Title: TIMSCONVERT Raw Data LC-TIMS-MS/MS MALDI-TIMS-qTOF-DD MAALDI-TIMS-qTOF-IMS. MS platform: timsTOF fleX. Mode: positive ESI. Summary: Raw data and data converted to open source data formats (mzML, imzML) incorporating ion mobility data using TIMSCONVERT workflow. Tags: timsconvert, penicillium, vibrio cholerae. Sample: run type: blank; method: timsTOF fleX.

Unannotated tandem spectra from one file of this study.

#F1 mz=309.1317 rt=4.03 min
111.9872/0.17
116.0520/0.14
116.9253/0.15
123.0824/0.16
165.0212/0.18
184.8268/0.13
210.8657/0.10
210.8863/0.15
223.0662/0.12
226.8941/0.13
226.9775/0.10
250.9713/0.10
252.0715/0.05
309.1299/0.69
309.1327/0.26
309.1355/1.00

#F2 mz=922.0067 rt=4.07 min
491.7911/0.03
598.5811/0.08
769.6861/0.05
787.6730/0.03
825.6951/0.07
862.5934/0.06
922.0016/0.31
922.0112/1.00

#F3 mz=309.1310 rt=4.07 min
95.0868/0.17
99.9697/0.12
114.9193/0.12
132.9321/0.23
134.9438/0.07
137.0650/0.16
155.1079/0.16
160.9280/0.14
188.9226/0.19
206.8395/0.18
209.0842/0.15
212.8991/0.11
216.8672/0.13
216.9999/0.06
227.0560/0.03
228.8717/0.17
229.0870/0.09
247.0140/0.16
248.8080/0.11
248.8204/0.16
250.8086/0.15
250.8236/0.14
264.9651/0.05
309.1272/0.29
309.1299/0.48
309.1327/0.73
309.1355/1.00

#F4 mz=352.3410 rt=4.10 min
99.0663/0.14
100.0661/0.43
101.0803/0.24
111.1242/0.21
115.0955/0.22
127.0943/0.50
127.0961/0.16
129.1100/0.24
167.1821/0.51
181.1948/0.33
217.2024/0.20
218.2050/0.19
227.2228/0.22
311.3009/0.30
311.3120/1.00
311.3148/0.84
311.3176/0.37
311.3204/0.38
311.3260/0.32
312.3166/0.77
312.3194/0.37
312.3278/0.31
312.3417/0.24
329.3234/0.38
329.3262/0.59
329.3320/0.34
352.3384/0.10
352.3414/0.55

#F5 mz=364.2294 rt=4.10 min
97.0664/0.39
101.0629/0.33
105.0719/1.00
105.0735/0.56
105.0768/0.25
117.0723/0.44
133.0633/0.43
139.0089/0.28
146.0626/0.31
154.8915/0.40
176.9149/0.33
186.8302/0.20
241.8849/0.31
242.7902/0.22
244.7912/0.76
264.8520/0.28
267.2723/0.41
269.1590/0.27
276.9088/0.04
281.0633/0.47
289.0378/0.27
298.9189/0.31
302.7423/0.04
304.7473/0.24
306.8946/0.28
307.0469/0.19
307.0496/0.10

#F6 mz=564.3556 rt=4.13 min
133.0870/0.21
133.0888/0.34
133.1143/0.10
402.7368/0.20
454.8905/0.29
490.9644/0.22
506.0367/0.16
547.3250/0.33
547.3324/1.00
547.3361/0.60
547.3398/0.32
547.4063/0.26
548.3458/0.29
564.3544/0.22
564.3582/0.77
564.3619/0.48

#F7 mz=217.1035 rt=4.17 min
138.8189/0.02
138.9493/0.09
148.9337/0.07
152.9544/0.08
155.0705/0.05
174.9760/0.15
217.1069/1.00

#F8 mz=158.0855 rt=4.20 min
103.0552/0.36
104.0523/0.34
106.0689/0.28
113.0398/0.30
115.0430/0.48
115.0548/1.00
115.0599/0.32
130.0671/0.66
141.0584/0.49
142.0700/0.31
158.0840/0.32

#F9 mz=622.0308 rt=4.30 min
115.0362/0.05
185.9521/0.05
417.8574/0.04
501.7197/0.02
517.5875/0.05
518.5731/0.04
524.7557/0.03
532.7827/0.03
533.6987/0.03
545.9801/0.04
550.7426/0.02
559.7389/0.05
562.7039/0.02
562.7788/0.07
564.8839/0.02
577.7867/0.04
581.5609/0.05
582.7238/0.03
585.8484/0.03
595.2299/0.02
603.6295/0.04
603.8003/0.02
620.4200/0.03
622.0231/0.19
622.0270/0.26
622.0309/1.00
622.0349/0.57
622.0388/0.14

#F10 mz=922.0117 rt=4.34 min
293.9128/0.04
669.7628/0.01
704.5146/0.05
768.4503/0.01
798.4290/0.03
840.6747/0.02
855.7427/0.01
868.7586/0.02
879.8701/0.02
922.0016/0.43
922.0064/0.84
922.0112/0.98
922.0160/0.43
922.0208/1.00

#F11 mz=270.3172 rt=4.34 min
253.2445/0.20
270.3139/0.35
270.3165/1.00
270.3191/1.00

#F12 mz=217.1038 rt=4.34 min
114.9752/0.17
120.9180/0.08
120.9285/0.13
127.0908/0.13
138.9511/0.08
156.9654/0.11
170.9835/0.10
173.0831/0.13
174.9739/0.11
175.0617/0.11
176.9570/0.08
217.1023/0.21
217.1046/0.75
217.1069/1.00

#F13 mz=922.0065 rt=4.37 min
582.7849/0.07
803.4514/0.03
826.5354/0.04
902.8699/0.07
922.0112/1.00

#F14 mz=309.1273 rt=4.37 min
97.9918/0.64
176.1171/0.56
184.8397/0.79
186.8281/0.61
186.8302/0.51
226.8275/0.38
227.0370/1.00
227.0632/0.65
227.8616/0.25
248.8952/0.91

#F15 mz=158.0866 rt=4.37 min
95.0483/0.24
99.0239/0.13
103.0568/0.23
113.0482/0.19
114.0468/0.16
115.0413/0.40
115.0565/0.19
116.0639/0.31
117.0586/0.30
130.0635/0.56
130.0671/0.92
141.0603/0.27
142.0681/0.22
143.0738/0.29
156.0836/0.17
158.0860/1.00

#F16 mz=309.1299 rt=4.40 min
112.9726/0.17
119.0193/0.24
181.0544/0.20
186.8324/0.07
208.8649/0.07
221.1562/0.15
227.0608/0.16
228.0668/0.17
231.1053/0.20
232.9733/0.03
245.8729/0.07
248.0856/0.15
249.0772/0.15
275.0161/0.18
291.1587/0.18
309.1299/0.12
309.1327/1.00

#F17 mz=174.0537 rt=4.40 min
101.0359/0.11
101.0375/0.36
101.0390/0.20
101.0406/0.07
101.0422/0.06
102.0359/0.04
102.0407/0.10
105.0719/0.07
118.0644/0.07
119.0486/0.19
128.0510/0.07
128.0528/0.14
129.0329/0.08
129.0472/0.18
129.0616/0.07
138.9549/0.11
145.9346/0.04
146.0607/0.11
146.0626/0.40
156.9674/0.05
174.0533/0.17
174.0554/0.29
174.0575/1.00

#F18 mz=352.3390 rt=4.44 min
99.0616/0.27
99.0632/0.34
113.0802/0.28
153.1636/0.35
157.1436/0.16
158.1456/0.41
171.1551/0.41
171.1592/0.16
213.2059/0.41
287.2807/0.10
310.3230/0.38
311.3065/0.26
311.3120/0.35
311.3148/1.00
312.3166/0.34
312.3222/0.31
329.3234/0.30
329.3262/0.29
329.3377/0.30
330.3307/0.26
331.8662/0.05
352.3384/0.23

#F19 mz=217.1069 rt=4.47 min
97.0119/0.15
99.0443/0.16
112.0474/0.12
116.9304/0.11
116.9338/0.06
116.9355/0.09
118.9693/0.18
134.9420/0.18
138.9567/0.10
156.9654/0.13
173.0166/0.10
174.9572/0.13
217.1046/0.38
217.1069/1.00
217.1093/0.76

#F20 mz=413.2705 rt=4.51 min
115.9618/0.14
115.9635/0.05
128.9969/0.21
176.0018/0.13
176.1738/0.05
189.0052/0.12
269.0890/0.14
295.1984/0.09
301.1415/0.20
301.1442/0.09
301.1497/0.10
348.1743/0.07
371.1700/0.06
371.1974/0.10
371.2004/0.02
388.2841/0.13
389.2313/0.09
413.2669/1.00
413.2701/0.24
413.2733/0.22

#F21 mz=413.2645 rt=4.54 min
113.9658/0.27
114.9515/0.32
129.9716/0.33
301.1470/0.28
311.3148/0.12
361.9725/0.05
371.1913/0.13
372.1967/0.33
413.2605/1.00

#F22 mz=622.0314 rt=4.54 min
105.0023/0.08
248.9875/0.05
262.9497/0.06
271.9350/0.06
290.9322/0.04
476.7133/0.03
504.7613/0.05
520.6407/0.03
525.8641/0.04
526.6833/0.03
528.7998/0.06
533.7388/0.04
544.7512/0.03
545.6257/0.04
550.6981/0.04
558.7075/0.06
567.6817/0.05
575.8056/0.04
579.6533/0.04
579.6647/0.03
580.7990/0.03
586.7247/0.07
620.3098/0.03
622.0231/0.60
622.0270/0.47
622.0309/1.00
622.0349/0.74
622.0388/0.19

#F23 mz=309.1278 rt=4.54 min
97.0617/0.28
98.9767/0.08
98.9783/0.10
101.0645/0.17
112.9911/0.15
118.9331/0.11
123.0824/0.13
132.9794/0.13
134.9438/0.10
186.8302/0.18
187.1479/0.11
188.9226/0.19
190.8520/0.12
204.0919/0.10
206.8895/0.15
208.8808/0.11
208.8831/0.20
212.8806/0.02
221.0857/0.12
227.0703/0.05
227.8926/0.17
250.1133/0.09
250.8136/0.13
266.9856/0.14
309.1299/1.00

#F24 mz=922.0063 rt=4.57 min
669.4683/0.01
674.5357/0.01
743.5974/0.01
790.5095/0.04
791.4695/0.03
802.4170/0.01
808.9973/0.01
811.5884/0.01
816.6068/0.04
844.6381/0.01
852.3483/0.02
886.6754/0.02
922.0016/0.20
922.0064/0.50
922.0112/1.00
922.0160/0.58

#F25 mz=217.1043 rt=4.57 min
134.9420/0.14
138.9549/0.51
156.0126/0.17
167.0738/0.42
217.1023/0.97
217.1046/0.22
217.1069/1.00

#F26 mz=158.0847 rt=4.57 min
99.0663/0.19
103.0536/0.12
103.0552/0.23
103.0568/0.12
104.0523/0.12
106.0673/0.22
106.0705/0.17
113.0365/0.15
113.0432/0.18
115.0531/0.56
115.0548/0.12
115.0565/0.25
115.0582/0.25
116.0639/0.27
117.0552/0.16
128.0671/0.13
130.0653/0.15
130.0671/0.36
130.0689/0.20
130.0707/0.16
131.0765/0.09
141.0584/0.16
142.0549/0.17
142.0756/0.14
143.0738/0.13
158.0840/0.36
158.0860/1.00
158.0880/0.60

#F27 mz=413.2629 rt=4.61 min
113.9692/0.22
113.9776/0.15
115.9601/0.27
121.1040/0.12
145.0121/0.06
157.0882/0.23
168.9994/0.13
175.9913/0.14
190.0124/0.20
271.1226/0.21
282.1293/0.22
301.1415/0.14
301.1442/0.04
312.1686/0.24
315.2334/0.21
413.2605/0.14
413.2637/0.33
413.2669/1.00

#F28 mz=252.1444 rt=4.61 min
104.1071/1.00
104.1087/0.64
104.1152/0.18
119.0865/0.25
120.9563/0.28
132.1043/0.42
132.1062/0.26
136.0641/0.49
137.0946/0.29
169.0158/0.35
170.0219/0.23
171.0000/0.35
175.1161/0.31
210.0060/0.28
212.9268/0.23
212.9613/0.05
233.0770/0.28
252.1417/0.23
252.1468/0.73

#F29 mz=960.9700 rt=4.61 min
208.8603/0.98
744.5759/0.75
756.5290/0.58
802.3947/0.74
831.7090/0.32
837.4567/0.14
840.4410/0.74
842.5222/0.31
843.3526/0.35
844.6013/0.48
852.3898/1.00
853.4421/0.41
854.2963/0.53
874.4738/0.51
880.6578/0.63
887.5132/0.14
892.5955/0.51
897.6543/0.81
900.3029/0.41
908.4626/0.59
922.0064/0.14
941.3436/0.30
960.9598/0.67
960.9647/0.79
960.9794/0.75

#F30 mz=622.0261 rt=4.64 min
102.0359/0.11
102.9783/0.05
125.9922/0.11
378.6787/0.06
438.7174/0.03
457.4894/0.01
488.4361/0.01
492.7763/0.05
507.5664/0.01
515.6838/0.05
526.6253/0.06
555.7158/0.03
555.8313/0.07
560.7413/0.08
561.6884/0.03
561.7259/0.04
567.6930/0.01
576.7654/0.05
585.5310/0.03
622.0191/0.19
622.0231/0.54
622.0270/1.00
622.0309/0.20
622.0349/0.96

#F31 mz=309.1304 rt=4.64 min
99.0459/0.11
120.0802/0.06
150.8704/0.12
162.0788/0.10
164.9238/0.10
174.0054/0.10
184.8311/0.09
188.9226/0.10
208.8854/0.11
209.0522/0.16
212.8853/0.07
227.8592/0.11
228.0740/0.17
291.1938/0.09
309.1272/0.27
309.1299/1.00
309.1327/0.39

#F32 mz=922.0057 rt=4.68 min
582.5064/0.06
922.0016/0.72
922.0112/1.00

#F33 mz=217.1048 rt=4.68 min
111.0426/0.03
138.9530/0.14
156.9674/0.15
217.1046/0.78
217.1069/1.00

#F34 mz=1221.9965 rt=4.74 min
1063.3116/0.05
1202.6556/0.26
1221.9849/1.00
1221.9960/0.90

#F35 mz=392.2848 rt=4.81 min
101.9385/0.12
149.0263/1.00
150.0311/0.08
167.0371/0.14
313.1662/0.07
329.2001/0.05

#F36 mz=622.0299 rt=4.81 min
103.0039/0.03
120.9980/0.04
125.9922/0.03
137.9935/0.05
161.9480/0.03
164.9218/0.04
182.9732/0.04
229.9249/0.05
418.8853/0.02
495.7380/0.01
543.7448/0.01
568.7063/0.06
574.6155/0.03
582.7620/0.01
587.7165/0.02
622.0231/0.22
622.0270/0.65
622.0309/1.00
622.0349/0.41
622.0388/0.27

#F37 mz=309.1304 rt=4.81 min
113.9776/0.06
145.0350/0.10
151.0762/0.03
153.0600/0.04
165.0943/0.08
168.8618/0.03
173.0811/0.07
184.8376/0.03
184.9407/0.02
186.8324/0.06
193.1467/0.09
213.8293/0.06
227.1513/0.06
228.9363/0.03
248.8105/0.05
265.1838/0.09
266.9211/0.06
267.0011/0.09
267.1251/0.07
285.0806/0.04
292.1978/0.05
309.1299/0.44
309.1327/1.00

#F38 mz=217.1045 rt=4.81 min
111.0443/0.23
132.9430/0.29
138.9511/0.10
158.9236/0.32
179.9249/0.24
217.1046/1.00

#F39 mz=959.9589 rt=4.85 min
489.7292/0.29
648.5164/0.10
653.5201/0.10
677.5392/0.21
819.3637/0.20
849.7160/0.25
898.8099/0.05
939.5262/0.05
959.9558/0.38
959.9656/1.00
959.9705/0.50

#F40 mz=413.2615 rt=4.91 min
110.9544/0.22
113.9759/0.03
114.9684/0.24
161.1346/0.20
175.9955/0.12
301.1442/0.09
330.1670/0.04
330.1699/0.15
353.2912/0.14
389.2032/0.18
413.2637/0.25
413.2669/1.00

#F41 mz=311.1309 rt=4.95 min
95.0622/0.04
101.0581/0.05
102.9895/0.02
123.9852/0.03
124.9937/0.03
144.0565/0.03
150.8782/0.04
151.0374/0.04
152.0704/0.06
166.0663/0.03
184.8376/0.04
186.8345/0.03
188.8292/0.04
193.0742/0.03
211.0677/0.03
225.0223/0.02
225.0840/0.03
239.0619/0.02
242.0865/0.04
244.0945/0.02
252.1242/0.03
255.0634/0.03
271.1147/0.03
272.1174/0.02
289.7851/0.03
311.1281/0.23
311.1308/0.80
311.1336/1.00

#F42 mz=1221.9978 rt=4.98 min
1088.2682/0.06
1113.2505/0.06
1147.5348/0.06
1221.9905/0.52
1222.0015/1.00

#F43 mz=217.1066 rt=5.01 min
96.9979/0.06
102.0359/0.13
116.9389/0.02
138.9549/0.07
156.9634/0.16
159.0491/0.07
162.9389/0.09
162.9410/0.10
173.0831/0.11
186.9296/0.05
193.9492/0.09
217.1046/0.32
217.1069/1.00
217.1093/0.58

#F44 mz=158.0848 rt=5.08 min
102.0502/0.11
102.9991/0.02
103.0536/0.28
106.0673/0.33
113.0331/0.15
113.0415/0.11
114.0485/0.14
114.0502/0.25
115.0548/0.43
115.0565/0.24
115.0582/0.30
116.0503/0.09
116.0639/0.19
117.0723/0.09
118.0661/0.16
129.9680/0.02
129.9968/0.04
130.0635/0.17
130.0671/0.42
130.0689/0.18
131.0638/0.08
141.0584/0.12
142.0549/0.11
143.0606/0.13
158.0820/0.17
158.0840/0.52
158.0860/1.00
158.0880/0.28

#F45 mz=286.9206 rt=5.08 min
109.1028/0.35
117.0723/0.26
123.1192/0.34
127.0088/0.35
140.9196/0.34
167.0411/0.29
171.0806/0.24
179.0717/0.33
184.8376/0.15
186.8281/0.19
186.8324/1.00
186.9253/0.24
199.1309/0.30
204.8941/0.19
204.9868/0.12
208.8877/0.05
227.8544/0.38
228.0716/0.23
244.9594/0.23

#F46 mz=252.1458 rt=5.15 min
99.9302/0.16
104.1071/0.84
104.1087/1.00
104.1103/0.40
104.1119/0.39
104.1135/0.34
116.9338/0.39
121.0432/0.21
123.0824/0.18
129.0705/0.07
132.1043/0.10
133.1088/0.11
133.9708/0.18
137.0631/0.27
169.0158/0.25
189.0464/0.23
194.9099/0.15
194.9121/0.16
195.1063/0.35
207.0623/0.29
207.0827/0.16
211.0057/0.08
212.9913/0.20
229.0320/0.29
235.1322/0.11
252.1468/0.49
252.1493/0.87

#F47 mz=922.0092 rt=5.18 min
204.0851/0.12
259.9296/0.08
591.5422/0.10
666.5684/0.06
677.0375/0.03
800.4396/0.08
804.3610/0.07
825.6361/0.11
829.3864/0.02
842.4213/0.03
842.6598/0.07
847.7593/0.07
860.5617/0.06
876.4890/0.04
922.0016/0.19
922.0064/0.57
922.0112/0.49
922.0160/1.00
922.0208/0.81

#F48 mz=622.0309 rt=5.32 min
129.0562/0.06
168.0045/0.06
206.9759/0.04
292.8031/0.05
463.8659/0.04
487.7169/0.07
493.6748/0.04
514.8337/0.03
515.7592/0.05
516.8472/0.04
520.6515/0.04
524.4300/0.02
528.7198/0.09
533.6804/0.05
535.7194/0.04
535.7304/0.06
545.7106/0.03
552.6579/0.04
556.6662/0.05
562.6776/0.02
564.6398/0.05
586.6175/0.04
592.7150/0.03
622.0231/0.18
622.0270/0.44
622.0309/1.00
622.0349/0.47
622.0388/0.26

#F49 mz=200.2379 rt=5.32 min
114.1295/0.03
114.1312/0.03
116.1422/0.04
116.1439/0.07
116.1456/0.07
117.0791/0.01
154.0685/0.02
200.2385/1.00
200.2407/0.78

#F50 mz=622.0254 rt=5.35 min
200.0708/0.05
268.9853/0.04
447.7365/0.05
475.9993/0.03
518.7494/0.04
534.7286/0.02
540.0037/0.03
545.7586/0.03
549.8011/0.03
584.7321/0.04
585.9173/0.04
622.0231/0.38
622.0270/0.75
622.0309/1.00

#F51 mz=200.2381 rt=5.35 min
116.1456/0.10
116.1490/0.03
200.2385/0.91
200.2407/1.00
